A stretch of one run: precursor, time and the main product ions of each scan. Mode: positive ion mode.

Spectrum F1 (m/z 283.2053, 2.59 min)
strong (>30%): 121.0422 166.0356 187.0653 199.1129 226.0078 230.1395 242.0789 243.2365 256.8427 265.1376 268.0724 281.1326
medium (5-30%): 131.1048 210.9898

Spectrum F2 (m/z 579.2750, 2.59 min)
strong (>30%): 129.0760 129.0986 144.1208 151.0358 242.1207 249.1117 266.1538 270.0469 325.0782 351.1183 394.1642 481.2608 519.2497 557.0649

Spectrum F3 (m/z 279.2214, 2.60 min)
strong (>30%): 105.0645 120.0765 136.0419 149.0932 177.9908 233.0662 249.0646 252.9703 261.0980 262.1890 277.1324
medium (5-30%): 258.1709

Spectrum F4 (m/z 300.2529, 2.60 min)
strong (>30%): 102.0858 161.0636 173.0536 193.1353 194.1938 217.1232 220.9661 257.2797 260.9983 261.9668 282.1866 283.0630 283.1801 285.8011

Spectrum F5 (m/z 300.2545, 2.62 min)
strong (>30%): 120.0548 176.9730 184.1351 185.0921 193.1326 203.0630 221.0046 234.1654 250.0830 257.1521 257.2583 283.1743 296.0875 298.0388

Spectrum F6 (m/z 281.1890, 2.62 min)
strong (>30%): 111.0434 135.1129 161.0485 162.0981 196.1257 196.9681 211.2038 212.9684 237.0056 237.0270 261.0755 265.1453 279.1134
medium (5-30%): 248.2457

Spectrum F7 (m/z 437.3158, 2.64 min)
strong (>30%): 109.0729 167.0755 235.0735 256.0047 292.8097 305.0489 305.0975 340.1325 351.1369 358.3093 392.0574 421.3770 423.7328 430.9637

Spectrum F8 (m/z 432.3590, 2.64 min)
strong (>30%): 133.0817 415.2539
medium (5-30%): 139.0380 177.1121 207.0861 208.0693 213.1223 220.0088 277.1190 283.1499 296.0805 354.0735 388.1238 390.0822

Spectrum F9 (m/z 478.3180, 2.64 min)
strong (>30%): 107.0480 115.0415 122.0336 123.0468 137.0579 149.0591 217.0821 242.0680 245.1193 257.1127 295.0966 297.1111 358.0871 416.1450

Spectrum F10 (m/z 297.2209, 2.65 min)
strong (>30%): 119.0496 170.0877 185.1002 219.1096 245.1098 250.0817 257.2458 282.1832 288.8499
medium (5-30%): 111.1189 127.0742 142.0596 235.2474 248.0952

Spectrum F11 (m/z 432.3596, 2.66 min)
strong (>30%): 415.2524
medium (5-30%): 133.0828 172.1020 255.1298 284.1718 299.0182 313.0480 354.9462 390.0427 393.2242 413.1143 416.2573 421.6913 430.2120

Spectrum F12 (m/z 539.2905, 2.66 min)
strong (>30%): 151.0381 175.0326 221.0754 253.1127 265.1482 281.0411 281.1345 299.1008 371.0257 440.0024 466.0831 489.9857 498.5051 532.3247

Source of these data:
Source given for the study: Homo sapiens
Instrument: maXis
Study: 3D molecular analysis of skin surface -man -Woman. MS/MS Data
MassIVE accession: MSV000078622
